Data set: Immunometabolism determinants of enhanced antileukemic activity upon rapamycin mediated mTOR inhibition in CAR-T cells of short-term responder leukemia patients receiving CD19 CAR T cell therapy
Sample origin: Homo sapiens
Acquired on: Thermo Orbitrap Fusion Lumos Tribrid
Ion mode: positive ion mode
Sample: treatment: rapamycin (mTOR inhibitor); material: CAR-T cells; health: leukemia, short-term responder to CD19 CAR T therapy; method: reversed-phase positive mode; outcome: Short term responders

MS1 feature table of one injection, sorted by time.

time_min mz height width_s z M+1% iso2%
14.33 531.4079 9.8e5 21 - - -
14.33 298.2744 6.0e5 5 - - -
14.33 337.2014 4.2e5 43 - - -
14.33 511.2898 4.1e5 10 - - -
14.33 297.2063 3.9e5 14 - - -
14.33 364.1967 3.8e5 27 - - -
14.33 287.1483 3.5e5 11 - - -
14.33 365.1357 3.1e5 3 - - -
14.33 143.9589 3.0e5 5 - - -
14.34 372.3108 5.8e5 17 - - -
14.34 221.1174 4.7e5 44 - - -
14.34 214.2164 4.6e5 2 - - -
14.34 343.1539 3.8e5 4 - - -
14.34 107.0855 3.4e5 22 - - -
14.35 637.4685 1.2e6 11 1 30 -
14.35 530.2880 1.2e6 4 - - -
14.35 504.3099 7.8e5 5 - - -
14.35 457.2047 3.9e5 4 - - -
14.36 293.1367 4.1e5 5 - - -
14.36 411.3108 4.0e5 7 - - -
14.36 347.2427 3.9e5 2 - - -
14.36 283.1156 3.8e5 9 - - -
14.36 357.3000 3.7e5 7 - - -
14.36 263.2369 3.6e5 4 - - -
14.36 407.2782 3.3e5 4 - - -
14.36 430.3165 3.2e5 9 - - -
14.37 372.3471 1.8e6 4 1 24 -
14.37 354.3366 1.3e6 5 - - -
14.37 394.3289 7.3e5 5 - - -
14.37 505.3143 4.9e5 4 - - -
14.37 807.5727 4.9e5 36 - - -
14.37 439.2695 4.7e5 54 - - -
14.37 316.2119 4.7e5 5 - - -
14.37 422.2387 4.7e5 55 - - -
14.37 679.4477 4.6e5 15 - - -
14.37 359.1680 4.5e5 116 - - -
14.37 522.2914 4.2e5 7 - - -
14.37 286.1651 4.0e5 19 - - -
14.37 555.2778 3.8e5 20 - - -
14.37 336.3260 3.6e5 3 - - -
14.37 470.2595 3.1e5 5 - - -
14.38 615.4555 1.6e6 10 1 35 -
14.38 758.5692 1.4e6 77 - - -
14.38 774.5638 1.2e6 77 1 60 -
14.38 309.2792 9.8e5 7 - - -
14.38 429.0889 9.2e5 4 - - -
14.38 824.5796 8.8e5 68 - - -
14.38 787.6695 7.4e5 58 - - -
14.38 789.6127 6.0e5 45 - - -
14.38 223.0639 5.9e5 6 - - -
14.38 815.6967 5.2e5 15 - - -
14.38 802.5901 5.1e5 14 - - -
14.38 467.2999 5.0e5 41 - - -
14.38 433.2936 5.0e5 26 - - -
14.38 459.2574 3.9e5 28 - - -
14.38 432.2957 3.5e5 9 - - -
14.38 311.2584 3.4e5 5 - - -
14.39 307.2635 8.6e5 7 - - -
14.39 291.2685 5.5e5 11 - - -
14.39 465.2465 4.6e5 13 - - -
14.39 407.2047 4.0e5 5 - - -
14.39 449.2886 3.9e5 3 - - -
14.39 226.1803 3.3e5 5 - - -
14.39 369.1520 3.3e5 3 - - -
14.39 391.2839 3.0e5 4 - - -
14.40 544.3404 1.3e6 6 - - -
14.40 637.9704 1.0e6 12 - - -
14.40 277.1798 9.4e5 5 - - -
14.40 267.2320 5.5e5 25 - - -
14.40 931.5875 5.0e5 5 - - -
14.40 445.2414 4.6e5 66 - - -
14.40 597.3253 4.2e5 9 - - -
14.40 349.2001 4.1e5 8 - - -
14.40 279.0934 3.6e5 6 - - -
14.40 319.1944 3.5e5 5 - - -
14.41 325.2737 4.1e5 4 - - -
14.41 265.1798 3.3e5 10 - - -
14.41 613.3193 3.2e5 4 - - -
14.42 615.9570 1.2e6 9 2 48 -
14.42 358.2952 4.2e5 5 - - -
14.42 518.3328 3.4e5 5 - - -
14.43 809.5870 7.9e5 71 - - -
14.43 576.4112 5.8e5 4 - - -
14.43 307.1528 4.4e5 23 - - -
14.43 253.2162 4.2e5 6 - - -
14.43 421.2330 3.6e5 2 - - -
14.43 409.1837 3.5e5 6 - - -
14.43 716.5239 3.2e5 8 - - -
14.43 553.2993 2.9e5 4 - - -
14.44 122.0997 6.3e5 5 - - -
14.44 365.3050 4.3e5 15 - - -
14.44 510.2911 4.2e5 41 - - -
14.44 299.1855 3.9e5 34 - - -
14.44 244.1543 3.6e5 5 - - -
14.44 138.0994 3.0e5 5 - - -
14.45 243.1228 4.1e5 80 - - -
14.45 423.2744 3.8e5 5 - - -
14.45 283.1157 3.5e5 5 - - -
14.45 393.2274 3.5e5 4 - - -
14.45 291.1953 3.2e5 5 - - -
14.46 323.2582 5.8e5 70 - - -
14.46 122.1013 4.7e5 4 - - -
14.46 437.2545 4.3e5 7 - - -
14.46 439.1941 4.3e5 11 - - -
14.46 163.1481 3.3e5 13 - - -
14.46 442.3166 2.8e5 6 - - -
14.47 593.9443 1.1e6 10 2 52 -
14.47 367.2843 8.4e5 11 - - -
14.47 444.3323 7.2e5 10 - - -
14.47 488.3585 6.8e5 5 - - -
14.47 472.3633 5.3e5 43 - - -
14.47 286.2379 5.1e5 3 - - -
14.47 200.2009 5.0e5 8 - - -
14.47 351.2893 4.1e5 8 - - -
14.48 269.2111 1.0e6 7 - - -
14.48 513.2673 6.8e5 63 - - -
14.48 477.2305 5.4e5 81 - - -
14.48 788.6721 4.7e5 11 - - -
14.48 462.3064 4.5e5 27 - - -
14.48 100.0133 4.4e5 16 - - -
14.48 335.2581 4.4e5 18 - - -
14.48 400.3059 3.6e5 4 - - -
14.48 339.2714 3.5e5 24 - - -
14.48 507.3308 3.5e5 10 - - -
14.49 381.3000 6.8e5 11 - - -
14.49 219.1745 6.0e5 2 - - -
14.49 258.2428 5.9e5 7 - - -
14.49 398.3265 5.6e5 10 - - -
14.49 497.2359 5.0e5 40 - - -
14.49 145.1011 3.4e5 11 - - -
14.49 425.2898 3.3e5 5 - - -
14.50 255.2319 5.4e5 12 - - -
14.50 365.2675 4.7e5 10 - - -
14.50 291.2304 4.5e5 3 - - -
14.50 283.2267 3.9e5 3 - - -
14.50 415.2323 3.5e5 12 - - -
14.51 593.4424 1.6e6 11 - - -
14.51 154.9902 1.3e6 150 - - -
14.51 360.3109 6.3e5 14 - - -
14.51 650.4060 4.4e5 3 - - -
14.51 214.2530 4.3e5 6 - - -
14.51 474.3064 3.4e5 4 - - -
14.52 354.3367 1.6e6 4 - - -
14.52 394.3292 8.3e5 4 - - -
14.52 214.2165 4.5e5 7 - - -
14.52 559.3095 4.3e5 20 - - -
14.52 137.0597 4.3e5 17 - - -
14.52 511.2516 4.2e5 12 - - -
14.52 227.2008 4.0e5 17 - - -
14.52 412.3425 3.9e5 13 - - -
14.52 100.0130 3.7e5 9 - - -
14.52 553.2994 3.4e5 4 - - -
14.52 226.1802 3.1e5 5 - - -
14.53 259.1693 1.4e6 4 - - -
14.53 111.5216 7.3e5 3 - - -
14.53 421.2937 4.5e5 16 - - -
14.53 225.1487 4.1e5 32 - - -
14.53 321.1684 4.0e5 11 - - -
14.54 379.2114 3.8e5 26 - - -
14.55 571.4292 1.7e6 7 2 50 -
14.55 342.3002 1.2e6 8 - - -
14.55 357.1521 6.1e5 103 - - -
14.55 416.3374 6.1e5 40 - - -
14.55 366.3002 5.8e5 5 - - -
14.55 349.2732 5.6e5 18 - - -
14.55 185.1172 4.2e5 11 - - -
14.55 349.2003 4.1e5 4 - - -
14.55 451.3419 3.9e5 6 - - -
14.55 437.3258 3.8e5 8 - - -
14.55 244.1545 3.6e5 5 - - -
14.55 491.3355 3.3e5 6 - - -
14.55 279.0933 3.2e5 7 - - -
14.56 347.2565 3.6e5 5 - - -
14.57 248.0590 8.1e5 4 - - -
14.57 734.5691 5.5e5 44 - - -
14.58 371.1012 1.7e6 4 - - -
14.58 113.9636 1.5e6 117 - - -
14.58 806.5690 1.1e6 52 - - -
14.58 299.0620 9.2e5 4 - - -
14.58 363.2191 6.9e5 10 - - -
14.58 363.2894 6.6e5 40 - - -
14.58 370.3315 6.0e5 21 - - -
14.58 149.0448 5.7e5 2 - - -
14.58 544.3407 5.3e5 6 - - -
14.58 122.0997 4.8e5 6 - - -
14.58 322.0779 4.6e5 3 - - -
14.58 756.5537 4.2e5 52 - - -
14.58 471.2582 3.7e5 9 - - -
14.59 179.1431 5.2e5 18 - - -
14.59 465.2467 4.0e5 12 - - -
14.59 343.2115 3.8e5 15 - - -
14.59 421.3309 3.7e5 6 - - -
14.59 475.2520 3.4e5 9 - - -
14.61 549.4162 1.1e6 12 2 68 -
14.61 325.2739 7.3e5 24 - - -
14.61 449.2892 4.5e5 12 - - -
14.61 550.3226 4.4e5 12 - - -
14.61 493.3512 4.1e5 8 - - -
14.61 470.2597 4.1e5 16 - - -
14.61 482.4567 4.1e5 12 - - -
14.61 293.1369 3.9e5 11 - - -
14.61 107.0855 3.6e5 10 - - -
14.62 480.3088 1.5e6 5 1 38 -
14.62 814.6876 8.3e5 65 1 60 -
14.62 465.4302 6.7e5 33 - - -
14.62 414.3579 6.2e5 12 - - -
14.62 309.1314 6.0e5 65 - - -
14.62 511.2516 5.3e5 11 - - -
14.62 112.5196 5.2e5 8 - - -
14.62 509.3461 4.2e5 4 - - -
14.62 442.3531 4.2e5 11 - - -
14.62 444.2956 3.8e5 6 - - -
14.62 423.3098 3.6e5 6 - - -
14.62 776.2319 3.5e5 5 - - -
14.62 335.2946 3.0e5 5 - - -
14.63 389.3051 9.2e5 5 - - -
14.63 111.5218 7.5e5 9 - - -
14.63 425.3264 5.7e5 6 - - -
14.63 407.2429 5.2e5 7 - - -
14.63 413.1786 4.8e5 39 - - -
14.63 439.2711 3.8e5 5 - - -
14.64 812.6159 1.6e6 55 - - -
14.64 283.2633 1.0e6 5 - - -
14.64 469.2412 6.0e5 81 - - -
14.64 486.3791 5.4e5 23 - - -
14.64 499.2891 5.0e5 11 - - -
14.64 339.2714 4.4e5 6 - - -
14.64 290.1965 4.1e5 32 - - -
14.64 444.3324 3.9e5 8 - - -
14.64 163.0754 3.7e5 11 - - -
14.64 479.3357 3.1e5 8 - - -
14.65 571.3094 5.1e5 10 - - -
14.65 781.5569 4.7e5 4 - - -
14.65 151.1482 4.7e5 21 - - -
14.65 465.2843 4.7e5 59 - - -
14.65 531.2778 4.4e5 17 - - -
14.65 522.2909 4.0e5 4 - - -
14.65 366.2486 4.0e5 10 - - -
14.65 406.2802 3.6e5 5 - - -
14.65 311.2581 3.5e5 6 - - -
14.65 409.2948 3.3e5 6 - - -
14.66 527.4032 7.4e5 8 - - -
14.66 497.2730 6.6e5 44 - - -
14.66 165.1274 4.2e5 21 - - -
14.66 263.1641 3.9e5 9 - - -
14.66 211.0964 3.2e5 5 - - -
14.67 369.2998 1.0e6 7 - - -
14.67 371.2054 4.9e5 18 - - -
14.67 597.3258 3.5e5 3 - - -
14.67 449.3251 3.5e5 6 - - -
14.67 437.2548 3.4e5 5 - - -
14.68 333.2790 4.6e5 8 - - -
14.68 512.3063 4.0e5 8 - - -
14.69 351.2894 9.0e5 9 - - -
14.69 391.2830 7.9e5 8 - - -
14.69 395.2778 6.8e5 21 - - -
14.69 365.3049 6.8e5 46 - - -
14.69 301.1647 5.7e5 77 - - -
14.69 480.3354 4.8e5 5 - - -
14.69 285.1320 4.6e5 10 - - -
14.69 485.2359 4.5e5 12 - - -
14.69 365.1572 3.7e5 7 - - -
14.69 552.3379 3.5e5 6 - - -
14.70 194.0093 1.3e6 4 - - -
14.70 784.5839 1.2e6 56 - - -
14.70 505.3898 6.0e5 11 - - -
14.70 196.0055 4.6e5 11 - - -
14.70 320.1705 4.2e5 36 - - -
14.70 143.9590 3.9e5 4 - - -
14.70 276.1804 3.9e5 11 - - -
14.70 500.3945 3.8e5 8 - - -
14.70 192.1019 3.6e5 2 - - -
14.71 437.2150 5.3e5 90 - - -
14.71 137.0597 4.0e5 9 - - -
14.71 319.2634 3.1e5 4 - - -
14.72 369.1252 5.2e5 3 - - -
14.72 151.1481 5.0e5 11 - - -
14.72 323.2946 4.6e5 8 - - -
14.72 854.5828 4.4e5 4 - - -
14.72 439.1942 4.4e5 9 - - -
14.72 508.3116 4.3e5 13 - - -
14.72 415.2323 4.2e5 12 - - -
14.72 349.2733 3.2e5 9 - - -
14.73 393.2998 6.0e5 16 - - -
14.73 297.2064 3.9e5 9 - - -
14.73 318.2277 3.5e5 5 - - -
14.74 810.5570 8.0e5 6 - - -
14.74 224.0565 6.0e5 2 - - -
14.74 429.2101 4.8e5 47 - - -
14.74 171.1492 4.4e5 5 - - -
14.75 766.5317 8.8e5 6 - - -
14.75 395.1678 4.1e5 7 - - -
14.76 281.2475 7.2e5 20 - - -
14.76 233.1538 4.2e5 7 - - -
14.76 850.5943 4.0e5 8 - - -
14.76 267.2319 3.9e5 5 - - -
14.76 112.5196 3.1e5 4 - - -
14.77 299.2584 1.8e6 7 - - -
14.77 783.5725 1.0e6 72 - - -
14.77 155.0702 5.0e5 5 - - -
14.77 349.2009 5.0e5 11 - - -
14.77 815.6958 4.8e5 5 - - -
14.77 474.3060 4.7e5 9 - - -
14.77 194.1176 3.9e5 13 - - -
14.77 367.3209 3.8e5 3 - - -
14.78 722.5051 1.1e6 5 1 48 -
14.78 421.2605 4.2e5 7 - - -
14.79 785.5881 7.6e5 59 - - -
14.79 410.2750 5.3e5 30 - - -
14.79 504.3170 4.5e5 4 - - -
14.79 464.2490 4.4e5 15 - - -
14.79 349.3103 4.0e5 6 - - -
14.80 678.4781 1.0e6 6 - - -
14.80 675.5438 9.5e5 59 - - -
14.80 439.2704 5.0e5 5 - - -
14.80 372.2379 4.7e5 9 - - -
14.80 227.2007 4.6e5 9 - - -
14.80 485.2361 4.1e5 7 - - -
14.80 734.5686 3.9e5 8 - - -
14.81 634.4526 1.1e6 5 1 37 -
14.81 762.5916 5.4e5 54 - - -
14.81 307.1527 4.9e5 5 - - -
14.81 427.1942 4.7e5 22 - - -
14.81 100.0134 4.4e5 8 - - -
14.81 285.1321 4.1e5 5 - - -
14.81 474.2696 4.0e5 7 - - -
14.81 488.3586 4.0e5 15 - - -
14.81 828.6090 3.9e5 8 - - -
14.81 199.0964 3.9e5 4 - - -
14.82 800.5795 1.9e6 87 - - -
14.82 590.4264 1.1e6 5 1 46 -
14.82 810.5994 9.9e5 31 1 63 -
14.82 177.0911 5.1e5 14 - - -
14.82 167.0703 4.9e5 32 - - -
14.82 293.1366 4.9e5 4 - - -
14.82 411.2747 4.8e5 28 - - -
14.82 376.1965 4.4e5 7 - - -
14.82 496.3120 4.1e5 7 - - -
14.82 197.1537 4.1e5 2 - - -
14.82 138.0994 3.6e5 16 - - -
14.83 384.3473 1.5e6 6 - - -
14.83 299.1857 6.3e5 19 - - -
14.83 435.3091 5.9e5 17 - - -
14.83 807.5723 5.4e5 31 - - -
14.83 515.2830 5.3e5 26 - - -
14.83 366.2122 5.0e5 21 - - -
14.83 489.2311 4.8e5 8 - - -
14.83 451.3416 4.6e5 11 - - -
14.83 174.9568 4.1e5 4 - - -
14.84 356.3160 1.2e6 5 - - -
14.84 377.3049 6.9e5 18 - - -
14.84 491.3737 5.8e5 9 - - -
14.84 243.1228 4.8e5 21 - - -
14.84 207.0175 4.7e5 43 - - -
14.84 493.3508 4.7e5 8 - - -
14.84 185.1173 4.6e5 7 - - -
14.84 111.0440 4.3e5 27 - - -
14.84 525.3044 4.2e5 9 - - -
14.85 546.4003 8.0e5 10 1 46 -
14.85 539.1288 7.5e5 4 - - -
14.85 412.3424 5.7e5 5 - - -
14.85 628.1955 5.4e5 6 - - -
14.85 573.2885 4.6e5 9 - - -
14.85 430.2799 3.8e5 6 - - -
14.85 400.2692 3.5e5 6 - - -
14.86 808.5834 1.8e6 65 - - -
14.86 813.6845 1.7e6 49 - - -
14.86 772.5489 1.0e6 74 1 49 -
14.86 826.5951 8.9e5 65 1 67 -
14.86 759.5730 8.3e5 38 - - -
14.86 440.3738 6.0e5 13 - - -
14.86 361.2719 6.0e5 9 - - -
14.86 781.5564 5.0e5 14 - - -
14.86 145.1011 3.8e5 15 - - -
14.87 502.3740 7.7e5 9 - - -
14.87 529.2621 6.1e5 30 - - -
14.87 414.3216 6.0e5 18 - - -
14.87 169.1223 5.0e5 73 - - -
14.87 407.2431 4.0e5 5 - - -
14.87 152.1070 3.8e5 5 - - -
14.87 511.2515 3.8e5 3 - - -
14.88 368.3159 1.1e6 6 - - -
14.88 458.3478 8.8e5 7 - - -
14.88 430.3529 6.5e5 14 - - -
14.88 456.3687 5.3e5 15 - - -
14.88 518.3329 4.4e5 6 - - -
14.89 122.1010 9.1e5 16 - - -
14.89 813.6196 6.8e5 90 - - -
14.89 413.1785 5.4e5 18 - - -
14.89 497.2363 5.0e5 15 - - -
14.89 153.1274 4.8e5 15 - - -
14.89 499.2889 4.6e5 10 - - -
14.89 465.2469 4.4e5 8 - - -
14.89 495.2568 3.9e5 7 - - -
14.89 416.2278 3.4e5 5 - - -
14.90 520.3119 5.6e5 6 - - -
14.90 405.3363 4.4e5 5 - - -
14.90 347.2950 4.3e5 3 - - -
14.90 423.1996 4.3e5 4 - - -
14.90 449.3256 4.2e5 9 - - -
